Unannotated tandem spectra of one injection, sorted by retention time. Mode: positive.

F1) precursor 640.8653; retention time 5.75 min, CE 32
74.891, 100
75.787, 92

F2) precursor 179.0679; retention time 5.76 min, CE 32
72.937, 19
84.960, 100
90.948, 21
104.963, 19
118.943, 21
132.959, 29
132.980, 19
133.017, 30
161.012, 71
179.067, 29

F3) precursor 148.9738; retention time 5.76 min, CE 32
84.960, 100
93.013, 15
106.992, 20
121.029, 30

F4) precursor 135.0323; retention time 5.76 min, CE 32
58.943, 4
84.960, 100
87.100, 10
88.953, 2
91.941, 5
102.970, 5
104.948, 11
106.963, 4
107.049, 3
107.086, 3

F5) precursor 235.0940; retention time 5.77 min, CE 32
84.959, 5
145.017, 3
179.106, 4
190.970, 4
202.967, 4
204.985, 5
207.053, 4
220.904, 5
220.983, 9
235.093, 100

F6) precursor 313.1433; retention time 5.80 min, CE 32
91.054, 19
149.023, 10
265.019, 5
266.998, 4
281.052, 23
283.029, 13
297.046, 7
299.061, 100
300.058, 4

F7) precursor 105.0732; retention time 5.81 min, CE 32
56.943, 12
61.085, 4
72.937, 100
73.047, 22
86.953, 10
90.948, 37
91.057, 20
102.948, 11
103.054, 3
105.070, 14

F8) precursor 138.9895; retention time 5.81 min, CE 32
95.085, 100
100.937, 89

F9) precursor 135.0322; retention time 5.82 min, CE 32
58.943, 4
84.960, 100
86.097, 3
87.100, 9
91.940, 5
92.948, 3
102.970, 3
104.949, 11
106.964, 5
107.085, 3

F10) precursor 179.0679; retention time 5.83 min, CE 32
72.937, 21
84.960, 100
90.948, 18
104.964, 21
118.943, 21
132.959, 33
132.980, 24
133.017, 28
161.012, 75
179.067, 31

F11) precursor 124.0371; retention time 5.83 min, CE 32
59.931, 4
78.997, 6
82.074, 5
92.901, 14
93.013, 14
96.042, 17
97.007, 9
111.023, 68
112.040, 13
124.039, 100

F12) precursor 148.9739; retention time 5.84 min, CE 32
84.960, 100
106.992, 22
111.024, 18
121.028, 17

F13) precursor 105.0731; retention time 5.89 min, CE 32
55.935, 4
56.942, 12
72.937, 100
73.047, 21
74.953, 4
86.953, 9
90.948, 42
91.057, 19
102.948, 11
105.070, 11

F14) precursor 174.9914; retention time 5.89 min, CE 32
82.942, 6
84.960, 11
98.960, 18
118.964, 7
132.978, 9
142.949, 5
146.995, 9
158.992, 6
160.960, 5
161.010, 100

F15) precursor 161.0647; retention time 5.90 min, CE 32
56.965, 13
84.960, 100
96.938, 16
102.970, 9
103.939, 8
115.005, 8
132.956, 11
133.017, 21
146.974, 8
161.063, 10

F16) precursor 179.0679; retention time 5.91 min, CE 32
72.937, 23
84.960, 100
90.948, 18
104.963, 19
118.943, 23
132.958, 36
132.979, 21
133.016, 25
161.012, 73
179.066, 30

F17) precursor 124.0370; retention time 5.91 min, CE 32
59.930, 4
78.996, 4
92.901, 12
93.013, 16
96.042, 16
97.007, 9
109.966, 5
111.023, 65
112.039, 11
124.039, 100

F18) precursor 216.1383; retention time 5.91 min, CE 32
72.937, 3
99.080, 7
174.932, 3
185.005, 3
186.970, 4
189.020, 4
201.114, 5
202.968, 7
203.013, 7
216.138, 100

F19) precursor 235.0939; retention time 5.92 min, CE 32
84.960, 13
189.045, 10
202.896, 10
202.965, 10
204.986, 11
207.055, 10
217.084, 11
220.909, 10
220.982, 20
235.093, 100

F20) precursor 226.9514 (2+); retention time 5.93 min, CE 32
84.959, 31
90.977, 68
100.112, 9
158.964, 20
159.014, 9
210.991, 23
212.951, 33
228.998, 100
229.041, 20
230.957, 20

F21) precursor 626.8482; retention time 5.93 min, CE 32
80.677, 67
214.940, 64
419.846, 100
449.895, 70
461.628, 76

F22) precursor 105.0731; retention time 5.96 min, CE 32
55.935, 4
56.942, 12
72.937, 100
73.047, 22
74.953, 3
86.953, 11
90.948, 39
91.057, 20
102.948, 10
105.070, 15

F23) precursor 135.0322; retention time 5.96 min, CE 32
58.943, 5
84.960, 100
86.096, 3
87.100, 12
91.940, 5
102.970, 5
104.949, 9
106.964, 6
107.050, 3
107.085, 3

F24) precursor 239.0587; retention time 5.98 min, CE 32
73.046, 7
84.959, 10
89.059, 7
194.961, 8
207.031, 7
209.068, 10
211.025, 9
224.967, 13
225.043, 100
227.023, 30

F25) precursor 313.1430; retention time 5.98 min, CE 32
91.054, 18
149.024, 12
265.020, 6
266.998, 4
281.051, 21
283.028, 15
297.047, 6
299.062, 100
300.064, 5
302.790, 3

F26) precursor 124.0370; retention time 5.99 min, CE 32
59.931, 4
78.997, 5
82.073, 5
92.900, 13
93.013, 15
96.043, 18
97.007, 9
111.023, 64
112.039, 10
124.039, 100

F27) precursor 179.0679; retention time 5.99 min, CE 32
72.937, 18
84.960, 100
90.948, 21
104.963, 18
118.944, 19
132.958, 39
132.979, 19
133.017, 32
161.012, 67
179.065, 33

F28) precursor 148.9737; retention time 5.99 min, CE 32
84.960, 100
93.012, 10
106.992, 21
111.023, 23
121.028, 22

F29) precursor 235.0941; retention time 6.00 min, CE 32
84.960, 15
98.976, 5
129.024, 6
171.033, 5
189.043, 16
207.055, 13
217.039, 9
217.085, 14
220.986, 8
235.094, 100

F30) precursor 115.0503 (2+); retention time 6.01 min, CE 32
55.055, 7
69.070, 100
70.066, 26
73.065, 21
84.044, 13
87.044, 13
87.092, 8
88.076, 10
97.065, 12
115.053, 8

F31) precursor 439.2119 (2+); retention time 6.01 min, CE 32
62.366, 76
70.174, 93
110.071, 93
113.200, 98
120.081, 91
252.701, 100

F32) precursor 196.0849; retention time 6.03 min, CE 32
71.930, 12
72.937, 14
89.940, 19
105.935, 79
117.935, 29
131.951, 30
138.066, 24
139.069, 69
149.961, 100
163.977, 13

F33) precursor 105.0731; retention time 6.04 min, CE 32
55.935, 4
56.942, 12
72.937, 100
73.047, 20
79.054, 4
86.953, 8
90.948, 39
91.057, 20
102.948, 9
105.070, 12

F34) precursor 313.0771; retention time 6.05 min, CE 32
91.054, 17
149.024, 11
265.022, 4
266.996, 4
281.049, 21
283.031, 14
297.044, 6
299.061, 100
299.140, 3

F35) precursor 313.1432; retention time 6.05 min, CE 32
57.070, 4
91.054, 20
149.023, 10
265.019, 6
281.051, 21
283.029, 15
297.048, 7
298.982, 4
299.061, 100
300.063, 3

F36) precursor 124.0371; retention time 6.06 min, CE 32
59.930, 5
78.997, 5
82.073, 5
92.900, 13
93.012, 13
96.043, 18
97.006, 8
111.023, 62
112.038, 13
124.038, 100

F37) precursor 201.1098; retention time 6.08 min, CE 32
56.965, 3
84.960, 8
100.991, 5
154.965, 3
155.038, 7
159.013, 13
173.049, 32
187.021, 4
191.059, 8
201.110, 100

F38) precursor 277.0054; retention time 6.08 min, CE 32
56.965, 6
147.983, 6
163.007, 41
165.994, 6
181.017, 61
199.028, 29
218.870, 4
244.979, 32
262.989, 100
277.005, 5

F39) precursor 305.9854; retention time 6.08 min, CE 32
55.935, 19
108.057, 8
179.988, 13
194.003, 100
195.992, 12
212.013, 87
259.948, 16
273.960, 25
277.959, 11
291.972, 28

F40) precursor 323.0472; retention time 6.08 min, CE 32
163.006, 31
181.016, 41
197.040, 11
199.029, 17
208.885, 14
218.869, 17
244.980, 26
262.989, 100
276.998, 21
281.001, 38

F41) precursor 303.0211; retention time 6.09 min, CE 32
115.006, 15
133.019, 31
163.006, 65
181.017, 84
199.027, 43
239.058, 20
244.977, 67
262.989, 100
288.928, 13
303.024, 27

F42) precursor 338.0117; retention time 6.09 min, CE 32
85.952, 15
194.001, 100
212.014, 84
257.964, 37
273.959, 31
275.977, 49
291.973, 39

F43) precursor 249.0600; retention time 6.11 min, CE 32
80.945, 16
84.960, 21
105.070, 21
159.013, 32
174.899, 18
192.911, 22
204.986, 17
232.993, 50
234.952, 70
235.044, 100

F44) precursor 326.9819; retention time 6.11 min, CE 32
50.727, 33
98.984, 100
313.207, 46

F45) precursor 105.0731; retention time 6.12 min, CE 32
55.935, 4
56.942, 14
61.085, 3
72.937, 100
73.047, 23
86.953, 7
90.948, 40
91.058, 20
102.948, 12
105.070, 15

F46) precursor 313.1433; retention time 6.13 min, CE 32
91.054, 20
149.024, 11
226.879, 3
265.020, 6
267.003, 4
281.050, 23
283.031, 17
297.047, 6
299.061, 100
300.060, 5

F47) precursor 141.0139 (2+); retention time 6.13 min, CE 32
80.945, 53
82.947, 24
96.963, 50
113.019, 65
116.966, 100
123.117, 21
127.034, 38
130.982, 84
131.953, 26
159.014, 28

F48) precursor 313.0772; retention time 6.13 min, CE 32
73.047, 2
91.054, 23
149.024, 10
265.017, 4
281.050, 20
283.030, 13
297.048, 6
299.062, 100
299.141, 4

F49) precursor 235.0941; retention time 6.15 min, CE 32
84.960, 15
179.108, 8
190.969, 11
202.980, 10
207.054, 10
217.085, 13
220.904, 13
220.984, 23
235.093, 100

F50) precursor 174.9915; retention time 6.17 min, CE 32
82.942, 6
84.960, 9
98.960, 15
118.963, 6
128.985, 4
132.978, 9
146.995, 7
158.991, 5
160.960, 4
161.010, 100

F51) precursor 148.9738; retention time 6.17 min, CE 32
84.960, 100
106.992, 12
111.023, 14
121.028, 18

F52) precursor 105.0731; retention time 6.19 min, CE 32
53.039, 4
56.942, 11
72.937, 100
73.047, 26
74.953, 4
86.953, 13
90.948, 39
91.057, 22
102.948, 12
105.070, 17

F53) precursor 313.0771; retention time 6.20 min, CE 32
91.054, 17
149.024, 9
262.706, 2
265.021, 5
266.999, 3
281.052, 15
283.030, 14
297.047, 6
298.982, 3
299.062, 100

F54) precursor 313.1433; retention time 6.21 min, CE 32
73.046, 3
91.055, 25
149.024, 14
246.775, 2
265.020, 5
266.997, 4
281.051, 20
283.032, 13
297.046, 8
299.061, 100

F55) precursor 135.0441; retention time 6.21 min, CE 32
58.943, 6
84.960, 100
87.100, 11
91.940, 6
92.949, 3
102.970, 5
104.948, 10
106.963, 7
107.049, 3
135.043, 24

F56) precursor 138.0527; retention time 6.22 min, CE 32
83.048, 7
88.952, 19
95.085, 12
110.060, 18
111.023, 18
121.029, 22
121.101, 22
125.039, 22
138.054, 100

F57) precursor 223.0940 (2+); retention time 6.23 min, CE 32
207.032, 9
209.010, 3
225.043, 100
227.022, 10

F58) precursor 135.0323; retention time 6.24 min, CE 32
58.942, 4
84.960, 100
87.100, 8
88.952, 3
91.940, 6
102.970, 4
104.948, 10
106.964, 6
107.049, 3
107.085, 3

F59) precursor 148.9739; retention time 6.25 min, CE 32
51.029, 10
84.960, 100
93.013, 12
102.025, 9
106.992, 27
111.023, 12
121.009, 12
121.027, 20

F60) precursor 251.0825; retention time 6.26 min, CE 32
84.960, 12
174.953, 9
188.969, 60
192.966, 12
204.966, 12
206.980, 100
218.981, 54
220.995, 14
236.992, 68
251.086, 35

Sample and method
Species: Homo sapiens
Instrument: Thermo Q Exactive HF-X Orbitrap
This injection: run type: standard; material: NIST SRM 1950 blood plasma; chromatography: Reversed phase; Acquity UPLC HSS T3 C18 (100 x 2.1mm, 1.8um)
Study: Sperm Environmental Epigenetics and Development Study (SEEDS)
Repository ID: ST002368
